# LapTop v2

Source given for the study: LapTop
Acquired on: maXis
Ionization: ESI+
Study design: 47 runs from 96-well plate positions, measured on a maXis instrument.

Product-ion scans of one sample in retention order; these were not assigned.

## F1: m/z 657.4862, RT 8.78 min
{"masses": [145.0450, 161.1234, 175.0688, 179.0741, 203.2302, 207.1012, 207.1555, 226.9592, 228.1315, 288.1000, 312.3244, 343.2167, 347.2331, 368.9206, 369.0123, 376.2047, 397.0212, 401.2297, 401.3225, 402.2313, 403.2417, 403.2844, 592.4692, 624.5036, 655.4493, 655.4872, 655.5352, 655.9138], "heights": [49, 34, 39, 43, 35, 44, 35, 34, 34, 35, 62, 39, 48, 35, 37, 56, 35, 999, 40, 373, 132, 46, 49, 36, 56, 38, 48, 38]}

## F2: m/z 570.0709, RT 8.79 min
{"masses": [92.9837, 93.0776, 129.9928, 134.9640, 158.9662, 197.9746, 205.0856, 220.0525, 226.9520, 255.9487, 265.9564, 266.9578, 274.1768, 291.1797, 294.9380, 309.0714, 316.1844, 316.2198, 327.2375, 344.2563, 362.9218, 416.3575, 417.3359, 501.3906, 503.2268, 514.5448, 566.8652, 567.3340], "heights": [116, 119, 127, 125, 388, 153, 122, 136, 999, 165, 142, 180, 113, 119, 119, 113, 122, 113, 151, 133, 180, 113, 142, 136, 130, 165, 145, 127]}

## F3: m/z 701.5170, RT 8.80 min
{"masses": [158.9635, 226.9516, 391.2020, 417.2274, 698.4868, 698.9874, 699.4905, 699.5741, 699.9877], "heights": [37, 90, 35, 69, 662, 999, 331, 67, 108]}

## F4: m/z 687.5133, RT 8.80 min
{"masses": [182.9867, 185.1327, 214.1584, 221.2163, 226.9515, 243.1888, 250.1188, 269.2664, 362.9381, 390.4000, 400.2102, 401.2260, 401.9281, 402.2354, 403.2425, 404.2133, 405.2255, 573.4179, 588.9214, 666.7871, 683.4690, 683.5179, 683.9604, 684.4697, 684.8224, 684.9766, 685.4303, 685.4969], "heights": [133, 309, 150, 116, 204, 125, 135, 135, 122, 116, 215, 253, 144, 294, 348, 122, 314, 120, 120, 114, 284, 116, 374, 342, 142, 157, 999, 831]}

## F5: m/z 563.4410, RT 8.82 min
{"masses": [90.9831, 158.9598, 179.0698, 209.1036, 216.9252, 226.9540, 253.9675, 261.1416, 263.1636, 267.1660, 270.8942, 280.1557, 287.2738, 288.1643, 311.1869, 325.1977, 370.2435, 379.8946, 443.2972, 474.0768, 499.3715, 521.3883, 525.4329, 559.4272, 560.4308, 561.3364, 561.4055, 561.4462], "heights": [276, 480, 237, 217, 289, 999, 256, 342, 309, 237, 289, 224, 243, 224, 250, 276, 250, 283, 243, 263, 237, 302, 276, 230, 250, 237, 611, 440]}

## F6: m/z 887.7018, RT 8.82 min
{"masses": [70.0001, 142.9356, 158.9640, 165.0904, 191.1075, 214.1342, 226.9520, 265.9705, 297.1383, 415.2386, 431.9364, 463.2755, 477.2863, 601.4142, 603.3497, 629.3505, 629.4020, 644.4040, 777.4067, 815.5107, 817.5165, 828.5958, 870.8925, 876.6119, 883.6953, 884.6245, 884.6943, 885.6187], "heights": [413, 369, 673, 456, 514, 384, 876, 738, 384, 420, 427, 413, 427, 413, 492, 557, 413, 420, 405, 391, 470, 405, 376, 391, 536, 593, 536, 999]}

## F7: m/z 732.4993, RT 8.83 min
{"masses": [226.9478, 226.9887, 258.0881, 265.9610, 283.2702, 284.8186, 327.0328, 351.8919, 401.9300, 407.2393, 421.1066, 430.9149, 431.9206, 463.2669, 580.3680, 686.7968, 698.4865, 698.9937, 699.4933, 699.9847, 700.0051, 706.8067, 709.4685, 728.9960, 729.5268, 730.5377, 730.8388, 732.4937], "heights": [322, 102, 84, 87, 114, 87, 84, 92, 84, 97, 92, 158, 92, 90, 92, 85, 999, 709, 406, 241, 127, 101, 96, 116, 573, 258, 99, 92]}

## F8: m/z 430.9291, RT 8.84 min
{"masses": [63.0553, 95.0857, 129.9851, 147.1121, 151.1408, 158.9645, 197.9749, 202.1602, 209.2130, 214.1721, 226.9510, 227.9546, 236.9896, 258.2352, 265.9716, 311.2874, 311.3203, 312.3036, 314.3029, 336.1764, 365.1439, 366.1374, 367.1317, 385.1649, 395.1891, 413.3122, 428.3525, 429.2867], "heights": [90, 101, 123, 134, 93, 281, 101, 106, 145, 145, 999, 96, 126, 71, 101, 120, 96, 87, 210, 82, 101, 213, 101, 85, 82, 82, 96, 117]}

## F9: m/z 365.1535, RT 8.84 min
{"masses": [69.0268, 90.9831, 105.0367, 123.0637, 129.9861, 133.1062, 158.9652, 167.1255, 179.0752, 216.0212, 226.9508, 227.0727, 227.9516, 243.1040, 244.1060, 244.2539, 257.2933, 297.1693, 298.9923, 304.1967, 305.1408, 331.1961, 343.1287, 351.1352, 362.2349, 363.1797, 363.2242, 363.2919], "heights": [277, 355, 258, 290, 238, 361, 999, 296, 322, 290, 303, 277, 238, 219, 335, 213, 226, 290, 213, 258, 200, 206, 193, 193, 187, 277, 580, 380]}

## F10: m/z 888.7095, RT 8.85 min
{"masses": [226.9498, 260.0567, 301.2178, 335.2072, 351.1724, 371.2277, 429.2750, 547.1967, 569.3923, 572.3525, 604.3727, 629.3965, 630.5518, 631.4253, 638.3557, 799.5864, 803.5838, 823.5893, 841.6298, 843.4885, 859.7665, 865.4846, 885.5782, 885.5905, 885.6331, 885.7611, 886.5956, 886.6460], "heights": [704, 532, 450, 434, 442, 450, 500, 426, 459, 475, 589, 467, 549, 745, 524, 426, 426, 508, 459, 450, 508, 459, 999, 868, 663, 500, 745, 876]}

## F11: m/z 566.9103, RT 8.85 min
{"masses": [133.1016, 158.9657, 159.9645, 191.0718, 207.1930, 226.9516, 227.9465, 245.0969, 261.8106, 265.9719, 294.9427, 295.1331, 327.3243, 334.9924, 362.9307, 391.1828, 394.9994, 408.7845, 421.3109, 430.9100, 485.3579, 561.7169, 563.4282, 564.4263, 564.4604, 565.1511, 565.3626, 566.9039], "heights": [110, 750, 90, 106, 90, 999, 145, 110, 110, 123, 139, 92, 103, 101, 213, 92, 95, 97, 90, 101, 251, 112, 379, 220, 152, 110, 99, 150]}

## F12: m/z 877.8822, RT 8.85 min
{"masses": [149.0553, 200.9491, 226.9546, 265.9638, 266.8217, 294.9349, 335.1781, 362.9298, 401.9367, 464.3335, 577.1151, 605.4837, 838.7995, 843.5995, 844.0984, 844.6029, 845.0844, 845.1434, 853.8931, 858.2278, 873.6022, 874.0847, 874.2665, 874.6154, 875.4822, 875.5421, 875.6259, 875.6823], "heights": [172, 193, 175, 466, 172, 183, 200, 473, 286, 197, 175, 233, 229, 691, 999, 247, 179, 175, 175, 197, 333, 308, 186, 408, 175, 204, 415, 398]}

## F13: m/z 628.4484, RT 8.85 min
{"masses": [95.0876, 216.9927, 255.9348, 256.1877, 317.1671, 317.1880, 333.1701, 337.1287, 337.1908, 343.1849, 343.2429, 344.1904, 345.2046, 347.2213, 354.3621, 371.2622, 373.2113, 420.9150, 464.3763, 556.9668, 593.4770, 596.4310, 608.4036, 609.7582, 625.4385, 625.4717, 625.6029, 626.4435], "heights": [428, 473, 368, 353, 676, 353, 345, 353, 375, 676, 375, 368, 999, 503, 383, 353, 375, 451, 413, 360, 360, 646, 466, 406, 646, 691, 391, 458]}

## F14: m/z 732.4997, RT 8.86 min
{"masses": [129.9883, 157.1100, 226.9503, 265.9682, 352.8985, 362.9221, 366.2024, 409.2870, 417.2263, 419.2531, 441.2730, 516.3749, 687.4406, 698.4864, 698.5645, 698.9880, 699.4942, 699.9874, 711.2228, 714.4456, 717.8834, 722.0721, 728.5380, 728.8209, 729.5245, 730.0279, 730.5264, 732.4988], "heights": [119, 86, 226, 183, 72, 94, 85, 92, 98, 124, 72, 73, 78, 999, 82, 895, 196, 224, 80, 73, 85, 75, 146, 76, 319, 119, 260, 259]}

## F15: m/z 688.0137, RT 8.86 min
{"masses": [115.1124, 117.0954, 183.1106, 185.1452, 198.0028, 198.9637, 214.1517, 226.9516, 232.1984, 243.1734, 265.9637, 359.2225, 401.2352, 405.2248, 406.2272, 431.2869, 469.9249, 485.3523, 487.3357, 529.3923, 601.4482, 663.0278, 670.4579, 684.4711, 685.4360, 685.5910, 686.1452, 686.4660], "heights": [134, 132, 111, 111, 111, 111, 121, 157, 109, 161, 111, 113, 111, 140, 148, 146, 165, 259, 190, 115, 111, 132, 115, 167, 999, 165, 297, 995]}

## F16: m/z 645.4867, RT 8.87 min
{"masses": [74.0176, 171.0064, 183.1079, 207.0498, 207.0698, 226.9509, 233.0785, 243.1302, 301.1797, 333.1655, 334.1663, 335.1855, 342.1677, 359.1797, 361.2418, 365.2821, 375.1999, 389.2340, 391.2967, 425.2670, 449.2457, 504.3341, 555.4470, 576.4961, 624.4194, 624.6182, 642.4302, 643.4570], "heights": [422, 348, 363, 399, 392, 377, 370, 385, 340, 511, 503, 754, 355, 451, 629, 414, 422, 547, 385, 392, 385, 422, 436, 540, 518, 392, 533, 999]}

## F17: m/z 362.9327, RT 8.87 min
{"masses": [90.0069, 109.9266, 129.9860, 141.0966, 158.9650, 159.9632, 189.1004, 206.9182, 221.1662, 226.9494, 226.9753, 243.1035, 244.0953, 248.0069, 249.1372, 252.1075, 275.1691, 276.8304, 280.3258, 290.7796, 307.1832, 320.3567, 325.1977, 338.1041, 361.1662, 361.2082, 361.2370, 361.2985], "heights": [177, 227, 202, 161, 999, 267, 166, 136, 197, 868, 187, 278, 182, 207, 172, 146, 151, 207, 146, 187, 151, 177, 146, 242, 166, 187, 379, 166]}

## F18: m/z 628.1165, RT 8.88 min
{"masses": [137.1305, 158.9621, 211.0911, 218.9155, 226.9526, 277.1585, 277.2048, 303.1500, 315.1478, 317.1774, 319.1929, 321.0939, 331.1562, 331.1923, 357.2014, 361.1019, 365.1225, 371.2582, 475.3983, 570.7975, 585.4187, 586.7571, 609.4240, 624.4799, 625.4695, 625.6623, 626.3638, 626.4821], "heights": [452, 726, 782, 405, 848, 443, 481, 443, 471, 848, 433, 452, 500, 452, 415, 415, 452, 424, 471, 698, 537, 443, 547, 999, 698, 490, 415, 886]}

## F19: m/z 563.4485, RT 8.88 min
{"masses": [90.9735, 108.0788, 127.8590, 149.0964, 158.9632, 163.1109, 197.9831, 226.9497, 279.1526, 282.2802, 292.7428, 311.1972, 326.2024, 353.0864, 362.9163, 366.1185, 400.2769, 422.2702, 447.2455, 466.2934, 491.6555, 510.6504, 516.3463, 520.5528, 543.4043, 544.3900, 560.3918, 561.4099], "heights": [480, 230, 289, 217, 736, 335, 270, 999, 506, 289, 210, 217, 250, 309, 256, 296, 217, 250, 217, 263, 230, 342, 224, 217, 355, 230, 256, 447]}

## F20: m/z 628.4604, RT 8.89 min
{"masses": [102.0600, 177.0874, 195.1004, 216.9241, 219.0566, 255.9264, 283.2499, 311.2895, 317.1736, 319.0693, 319.1845, 320.1857, 331.9164, 341.2216, 343.1846, 345.2140, 347.2174, 353.0938, 355.9057, 363.1490, 371.2503, 373.2231, 447.2582, 586.4326, 625.4785, 626.4178, 626.4695, 626.9174], "heights": [186, 190, 195, 247, 186, 229, 199, 208, 320, 238, 281, 208, 186, 212, 238, 346, 679, 212, 212, 221, 221, 195, 238, 186, 999, 216, 441, 260]}

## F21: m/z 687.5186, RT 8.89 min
{"masses": [158.9636, 163.1084, 173.1554, 214.1573, 226.9474, 231.1944, 243.1888, 243.9398, 272.1906, 289.2367, 301.2313, 389.2497, 392.2963, 401.2220, 403.2374, 407.3339, 429.2539, 466.3105, 494.5170, 619.4693, 619.5063, 645.4439, 667.4565, 684.2918, 684.4961, 685.4329, 685.5016, 686.0043], "heights": [142, 153, 196, 145, 234, 210, 156, 226, 196, 148, 172, 166, 166, 242, 239, 150, 467, 142, 158, 169, 172, 158, 201, 150, 252, 999, 674, 161]}

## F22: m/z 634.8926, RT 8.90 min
{"masses": [90.9735, 143.1115, 153.0954, 158.9630, 204.9746, 226.9517, 227.9560, 265.9637, 278.2154, 282.2802, 295.1498, 321.1650, 322.0030, 334.2209, 347.2238, 361.2393, 362.9273, 430.9145, 431.9145, 549.3146, 574.2136, 591.4312, 592.4470, 613.7366, 631.3542, 631.4750, 632.4943, 632.9152], "heights": [140, 136, 124, 193, 121, 999, 252, 214, 117, 109, 126, 121, 131, 143, 147, 121, 328, 117, 136, 114, 147, 140, 126, 138, 114, 221, 283, 121]}

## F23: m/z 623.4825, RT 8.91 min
{"masses": [95.0836, 111.0972, 119.0834, 133.1089, 135.0424, 145.1019, 153.0313, 158.9639, 159.1159, 161.1344, 195.0975, 200.0786, 211.0952, 212.0952, 213.0979, 213.1608, 226.9464, 269.2328, 284.2513, 287.2786, 313.1223, 316.2938, 341.2088, 395.3709, 396.3669, 425.2664, 519.3597, 621.4634], "heights": [90, 75, 85, 75, 77, 123, 120, 77, 157, 79, 104, 87, 999, 184, 79, 130, 121, 108, 80, 73, 89, 77, 169, 248, 108, 92, 80, 219]}

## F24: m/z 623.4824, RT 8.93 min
{"masses": [95.0816, 123.1186, 128.8886, 131.0829, 147.1158, 155.1815, 159.1186, 160.1227, 161.2040, 168.1113, 178.9073, 185.1233, 211.0940, 212.0994, 213.1677, 239.1462, 241.1864, 276.2452, 325.2941, 355.3317, 395.3687, 396.3814, 465.2888, 559.4089, 590.4617, 620.4964, 621.4046, 621.4622], "heights": [72, 119, 82, 155, 120, 81, 200, 78, 81, 78, 87, 73, 999, 160, 78, 78, 99, 81, 76, 78, 239, 142, 90, 79, 81, 94, 85, 165]}

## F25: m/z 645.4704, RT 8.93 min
{"masses": [143.0876, 158.9633, 208.9424, 219.9551, 225.1168, 233.0737, 234.0790, 262.1462, 265.9616, 307.1515, 310.2226, 326.2956, 333.1626, 335.1775, 345.2568, 361.2078, 362.2116, 362.2341, 363.2663, 389.2286, 391.2473, 430.3709, 496.3225, 544.8770, 642.4157, 643.4541, 643.5390, 645.4617], "heights": [76, 67, 60, 58, 58, 503, 65, 59, 59, 67, 59, 59, 101, 77, 64, 121, 67, 68, 60, 276, 62, 65, 69, 62, 87, 228, 97, 999]}

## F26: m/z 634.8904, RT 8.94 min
{"masses": [66.9834, 129.9904, 158.9635, 211.0980, 226.9513, 226.9974, 246.1655, 254.8870, 265.9583, 296.9802, 324.9033, 340.2902, 361.2413, 362.9308, 366.1297, 395.3466, 430.9117, 431.9137, 467.3156, 565.4536, 593.4449, 631.4493, 631.4818, 631.5323, 631.5748, 632.4500, 632.4731, 632.9799], "heights": [79, 84, 203, 117, 999, 81, 77, 86, 110, 77, 77, 76, 81, 156, 84, 86, 143, 86, 81, 84, 201, 182, 225, 79, 79, 95, 131, 112]}

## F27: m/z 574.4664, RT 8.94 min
{"masses": [97.0639, 109.1003, 128.9527, 175.0316, 189.1357, 205.2080, 219.8136, 235.0919, 236.9831, 247.1649, 261.1458, 262.1508, 266.1266, 275.1555, 290.1717, 291.1499, 313.2139, 337.1017, 408.9165, 411.3632, 412.3580, 446.2491, 548.5176, 559.0938, 570.7256, 571.0526, 572.4236, 572.8897], "heights": [74, 76, 85, 85, 72, 82, 68, 66, 123, 87, 999, 162, 88, 71, 76, 142, 69, 76, 77, 310, 150, 71, 104, 76, 69, 85, 68, 91]}

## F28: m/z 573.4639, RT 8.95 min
{"masses": [105.0698, 109.0983, 111.0763, 121.0840, 125.1660, 126.0866, 129.9883, 145.1025, 148.0445, 149.1326, 211.1213, 259.0697, 261.1030, 261.1463, 262.1456, 263.1539, 275.1624, 289.1778, 291.1866, 304.9635, 411.3614, 412.3655, 444.1642, 485.3880, 520.8252, 570.3863, 570.7416, 571.0742], "heights": [118, 144, 133, 115, 130, 196, 303, 124, 170, 124, 121, 130, 118, 999, 133, 115, 115, 141, 150, 133, 525, 222, 130, 156, 118, 196, 139, 167]}

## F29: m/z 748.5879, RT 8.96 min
{"masses": [97.0347, 124.1203, 125.9950, 158.9624, 170.1052, 172.1551, 176.1123, 178.0945, 219.0538, 226.9490, 249.1952, 332.2825, 446.2706, 447.2836, 463.2652, 489.2928, 569.5153, 575.4105, 642.5776, 647.9271, 709.3763, 711.3713, 744.5497, 744.8527, 745.5316, 745.8315, 745.8498, 746.5446], "heights": [227, 223, 236, 416, 287, 244, 253, 223, 223, 321, 253, 227, 236, 249, 339, 244, 356, 219, 249, 223, 583, 227, 339, 257, 999, 334, 296, 540]}

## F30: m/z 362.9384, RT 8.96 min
{"masses": [59.9889, 90.9868, 91.8863, 136.0729, 148.0469, 152.8052, 158.8195, 158.9658, 161.1108, 161.1461, 162.1245, 167.1768, 176.1440, 178.0733, 185.8819, 226.9546, 228.9613, 245.9692, 250.0718, 252.1042, 263.1151, 303.1465, 307.1552, 310.2544, 347.2035, 360.2396, 361.2288, 361.2761], "heights": [198, 229, 234, 203, 323, 229, 260, 999, 270, 213, 193, 255, 260, 234, 187, 848, 193, 182, 203, 219, 203, 187, 208, 224, 229, 333, 224, 234]}

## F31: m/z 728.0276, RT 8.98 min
{"masses": [158.9620, 226.9544, 262.2935, 263.2612, 297.2756, 305.0954, 415.2490, 417.2203, 442.3475, 473.3586, 546.5186, 547.5145, 593.4503, 661.4866, 673.4069, 676.9827, 685.4406, 686.4350, 696.4880, 706.8214, 709.1458, 714.7809, 724.0565, 724.5859, 725.5214, 726.0109, 726.1609, 726.4985], "heights": [321, 321, 409, 508, 304, 315, 368, 455, 339, 315, 391, 362, 409, 333, 368, 327, 613, 765, 333, 532, 315, 333, 350, 333, 695, 508, 310, 999]}

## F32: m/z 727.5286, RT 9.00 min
{"masses": [226.9519, 247.9475, 255.9288, 257.0988, 261.1899, 265.9690, 317.9163, 367.6997, 376.2557, 377.3332, 418.2233, 445.2442, 446.2667, 475.2641, 595.9260, 611.4239, 656.9482, 661.4792, 682.2601, 685.4318, 691.4274, 705.8080, 706.4792, 723.5700, 723.6193, 724.5979, 724.8214, 725.7549], "heights": [535, 504, 401, 449, 425, 401, 441, 401, 637, 409, 488, 394, 386, 511, 401, 449, 456, 582, 425, 999, 386, 472, 433, 850, 763, 637, 409, 449]}

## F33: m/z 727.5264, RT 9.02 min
{"masses": [182.9464, 226.9521, 362.9269, 397.1914, 445.2547, 459.8958, 469.9203, 494.7999, 650.9319, 659.4689, 660.5666, 661.4808, 663.4816, 685.4398, 686.1396, 686.4382, 686.8535, 706.4858, 709.7910, 710.0082, 723.5758, 724.4808, 724.5137, 724.6281, 725.4774, 725.5375, 725.5727, 726.0206], "heights": [363, 528, 369, 395, 445, 337, 433, 382, 439, 662, 350, 986, 566, 999, 413, 515, 363, 375, 426, 445, 681, 382, 375, 420, 439, 458, 388, 413]}

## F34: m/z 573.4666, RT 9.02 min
{"masses": [45.9112, 76.8762, 95.8667, 129.9837, 162.9382, 249.1574, 261.1438, 262.0709, 262.1510, 274.1538, 275.1514, 275.1575, 289.1752, 305.2030, 333.2109, 368.9892, 370.9859, 411.3478, 444.9564, 460.1558, 507.3438, 509.2627, 513.3726, 514.2787, 527.9608, 570.0514, 570.7305, 571.4045], "heights": [121, 118, 102, 124, 113, 140, 999, 121, 183, 132, 159, 113, 232, 116, 97, 129, 127, 97, 92, 110, 102, 118, 100, 110, 97, 145, 124, 108]}

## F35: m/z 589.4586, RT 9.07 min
{"masses": [109.0964, 151.1530, 158.9622, 214.8479, 222.9859, 226.9529, 231.9199, 250.1034, 262.2419, 265.9584, 277.1421, 279.1486, 281.1823, 284.9597, 287.1627, 306.0064, 331.2227, 333.1987, 377.1556, 476.2445, 481.2919, 482.0600, 483.9261, 494.4026, 520.4082, 580.2437, 586.4732, 587.5412], "heights": [468, 448, 458, 593, 489, 406, 416, 416, 385, 375, 780, 406, 604, 479, 396, 583, 729, 375, 427, 396, 500, 458, 396, 500, 396, 396, 468, 999]}

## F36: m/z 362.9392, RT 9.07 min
{"masses": [111.9963, 120.0621, 129.9907, 158.9636, 187.0932, 191.0663, 200.2558, 201.1888, 216.8960, 226.9532, 227.9606, 236.1393, 237.0172, 243.1028, 243.1395, 244.1048, 252.8786, 253.1443, 277.1686, 291.1767, 303.2021, 305.1339, 345.1909, 360.2260, 361.1883, 361.2496], "heights": [168, 100, 231, 999, 152, 137, 184, 268, 105, 704, 126, 174, 231, 284, 152, 300, 226, 200, 252, 126, 168, 179, 158, 179, 205, 400]}

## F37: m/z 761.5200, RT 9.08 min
{"masses": [158.9625, 226.9507, 283.1197, 294.9418, 340.0414, 353.1802, 362.9250, 406.9572, 420.8743, 469.3994, 475.3466, 477.2909, 552.9894, 706.5110, 727.5031, 728.0071, 728.5057, 728.7902, 729.0120, 743.2584, 744.4951, 745.2169, 746.9061, 757.5878, 758.5370, 758.6002, 759.5491, 759.7709], "heights": [188, 170, 115, 107, 115, 103, 194, 145, 133, 103, 121, 151, 117, 107, 999, 951, 369, 105, 198, 123, 119, 129, 159, 214, 170, 178, 212, 153]}

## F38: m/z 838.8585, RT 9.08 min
{"masses": [63.9268, 93.0835, 158.9647, 226.9500, 235.1564, 265.9668, 289.0665, 294.9498, 306.0551, 362.9277, 401.2288, 401.9403, 430.9136, 498.8993, 507.3893, 566.8906, 635.3297, 650.8922, 777.4625, 814.5346, 825.5480, 828.7279, 834.6003, 835.0550, 835.2038, 835.5823, 836.0175, 836.5771], "heights": [141, 141, 241, 999, 141, 216, 149, 174, 147, 753, 152, 202, 979, 205, 152, 351, 147, 141, 144, 166, 152, 166, 174, 149, 149, 196, 152, 177]}

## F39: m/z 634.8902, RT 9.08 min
{"masses": [136.8652, 156.9870, 158.9630, 169.8772, 184.9397, 226.9530, 227.0415, 227.9569, 248.9663, 250.1380, 294.0818, 314.2923, 337.2748, 359.8675, 362.9301, 408.1093, 430.9123, 440.2796, 523.7023, 602.7075, 608.1437, 609.3998, 609.7336, 610.1020, 630.9664, 632.3858, 632.4948, 632.5458], "heights": [92, 90, 246, 94, 123, 999, 121, 135, 94, 109, 88, 88, 100, 109, 400, 88, 213, 92, 109, 88, 94, 254, 103, 96, 88, 92, 199, 88]}

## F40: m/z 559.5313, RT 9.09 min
{"masses": [136.1076, 153.9355, 184.8908, 205.0656, 216.9221, 226.9545, 229.0695, 233.0869, 263.1698, 265.9547, 325.1472, 329.2118, 330.2843, 331.1920, 377.2130, 378.3261, 431.2874, 467.3717, 470.2996, 488.3714, 497.4087, 513.3726, 518.3461, 553.9337, 556.4874, 557.4115, 557.5105, 557.9003], "heights": [822, 709, 854, 531, 516, 999, 435, 741, 789, 580, 531, 660, 789, 467, 660, 500, 500, 757, 548, 516, 564, 709, 516, 500, 467, 516, 725, 757]}

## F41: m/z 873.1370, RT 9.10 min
{"masses": [132.0093, 158.9708, 200.9460, 226.9542, 265.9666, 285.1204, 294.9310, 304.9772, 333.2254, 338.0380, 362.9225, 382.0329, 401.9360, 430.9152, 469.7650, 521.4377, 583.4471, 632.9200, 645.3376, 741.8794, 810.6673, 811.5905, 811.6331, 869.0439, 869.3430, 869.6183, 870.5928, 870.9092], "heights": [230, 222, 210, 999, 222, 198, 230, 254, 230, 198, 594, 206, 246, 861, 226, 234, 210, 206, 198, 202, 258, 285, 238, 234, 202, 737, 377, 273]}

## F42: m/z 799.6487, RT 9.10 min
{"masses": [106.9529, 107.9072, 216.9163, 226.9509, 285.1641, 323.1994, 375.2535, 388.1361, 388.9358, 421.2205, 460.3861, 492.2993, 499.2910, 501.2569, 517.2753, 519.2880, 525.4141, 526.3809, 545.3607, 546.3495, 684.9373, 712.5193, 728.0009, 745.5143, 783.0105, 797.5605, 797.5850, 797.6263], "heights": [239, 234, 225, 999, 330, 220, 220, 230, 220, 234, 225, 220, 220, 263, 588, 340, 220, 234, 297, 230, 234, 225, 421, 230, 244, 263, 684, 483]}

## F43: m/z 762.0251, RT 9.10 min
{"masses": [116.0711, 181.1272, 200.9657, 226.9527, 227.9512, 291.1525, 352.8936, 362.9481, 422.2455, 443.3093, 483.3438, 548.5225, 554.3643, 556.8598, 622.9041, 686.1448, 697.5369, 726.5056, 726.9316, 727.5016, 728.0065, 728.1385, 728.5142, 729.0057, 729.5193, 744.2335, 758.5704, 759.5550], "heights": [112, 108, 87, 285, 88, 103, 94, 155, 117, 92, 87, 96, 110, 92, 92, 94, 92, 130, 96, 999, 746, 90, 521, 135, 146, 88, 146, 236]}

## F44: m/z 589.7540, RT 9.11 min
{"masses": [153.0879, 201.0644, 208.1070, 216.9279, 222.1638, 226.9538, 232.9928, 233.1052, 237.0383, 252.8751, 261.1524, 279.2878, 351.1757, 363.2815, 388.8495, 453.8428, 486.3301, 518.4450, 540.6935, 555.6761, 571.9854, 586.5446, 586.9107, 587.4279, 587.4441, 587.4575, 587.5394, 587.5886], "heights": [692, 753, 999, 661, 815, 676, 784, 737, 676, 737, 692, 968, 799, 676, 707, 737, 661, 830, 784, 999, 676, 753, 815, 937, 692, 891, 815, 768]}

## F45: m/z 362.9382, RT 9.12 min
{"masses": [90.9754, 158.9632, 209.8690, 222.2349, 223.2826, 226.9500, 227.0574, 248.7682, 291.1456, 297.2331, 303.0151, 317.1786, 330.1396, 340.9178, 360.2404, 361.1950, 361.2678], "heights": [137, 999, 100, 158, 149, 352, 95, 224, 191, 145, 149, 116, 191, 187, 158, 116, 149]}

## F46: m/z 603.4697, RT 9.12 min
{"masses": [114.0893, 129.9864, 158.9690, 191.0193, 194.0074, 215.7696, 226.9529, 229.1176, 243.0987, 265.9607, 301.1759, 303.1774, 317.1622, 319.1189, 319.1881, 320.2318, 321.2432, 323.2137, 330.1107, 346.2108, 347.2194, 365.1334, 379.2045, 401.2639, 442.3007, 533.4396, 534.3861, 550.3355], "heights": [72, 227, 115, 83, 81, 79, 68, 113, 68, 79, 68, 66, 113, 81, 72, 103, 89, 98, 79, 79, 999, 76, 74, 92, 89, 83, 79, 81]}

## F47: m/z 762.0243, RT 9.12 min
{"masses": [129.1619, 216.9233, 226.9524, 265.9612, 294.9474, 304.1199, 304.9771, 333.1761, 351.0042, 381.7180, 418.3398, 488.8728, 624.8411, 650.2875, 693.5980, 702.5405, 707.8159, 727.4034, 727.5067, 728.0118, 728.5107, 729.0094, 731.9855, 758.2410, 758.5233, 758.5847, 759.5579, 760.0277], "heights": [75, 71, 216, 187, 69, 72, 80, 71, 82, 65, 72, 85, 107, 71, 71, 68, 65, 71, 999, 732, 396, 136, 79, 69, 109, 67, 137, 71]}

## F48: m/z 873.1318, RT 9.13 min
{"masses": [93.0143, 129.9859, 158.9371, 158.9605, 211.1038, 226.8629, 226.9524, 233.0808, 265.9634, 293.1714, 294.9399, 362.9247, 401.2321, 401.9366, 417.3398, 430.9106, 498.9089, 566.8868, 613.3422, 789.0483, 809.5860, 843.5797, 859.9984, 869.5935, 869.6471, 870.6030, 870.6523, 871.6129], "heights": [205, 194, 197, 359, 197, 197, 999, 209, 470, 229, 201, 300, 194, 272, 194, 257, 221, 288, 201, 213, 237, 205, 205, 221, 525, 304, 702, 505]}

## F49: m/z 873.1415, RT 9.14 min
{"masses": [84.9941, 158.9638, 192.0956, 226.9490, 263.1635, 265.9606, 276.0801, 286.9602, 302.2123, 362.9272, 417.3320, 430.9118, 509.9317, 559.5114, 585.3348, 605.8860, 634.8793, 673.8861, 728.0101, 782.4823, 782.5713, 810.5997, 852.0686, 855.7877, 869.6126, 870.5809, 870.6242, 871.6220], "heights": [228, 273, 216, 999, 212, 400, 204, 204, 208, 563, 237, 265, 237, 245, 212, 277, 253, 224, 208, 261, 208, 212, 212, 212, 241, 220, 322, 400]}

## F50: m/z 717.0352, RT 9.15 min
{"masses": [175.0346, 185.1316, 186.1313, 197.9859, 226.9501, 265.9626, 272.1884, 345.1795, 373.1994, 388.2891, 397.2747, 398.2899, 429.2639, 429.3322, 447.9019, 573.4086, 608.5207, 635.0734, 679.5040, 681.9530, 699.8658, 703.4636, 713.5137, 713.5705, 713.6929, 714.4829, 714.5583, 715.5211], "heights": [191, 187, 210, 187, 999, 243, 195, 187, 270, 202, 415, 273, 266, 307, 217, 191, 213, 258, 225, 187, 202, 243, 243, 270, 187, 281, 666, 460]}

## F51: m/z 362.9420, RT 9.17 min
{"masses": [67.0144, 90.9762, 115.1475, 133.9863, 153.0856, 158.9634, 172.1343, 184.9720, 187.8909, 226.9517, 226.9767, 228.0175, 234.1540, 243.1114, 252.1200, 277.1286, 287.1557, 290.7897, 295.0915, 309.2324, 317.2038, 318.9949, 322.0995, 323.9580, 333.1930, 361.1812, 361.2120, 361.2960], "heights": [300, 614, 278, 293, 200, 999, 257, 264, 314, 735, 285, 307, 293, 293, 364, 264, 207, 285, 314, 193, 300, 193, 228, 285, 221, 307, 407, 400]}
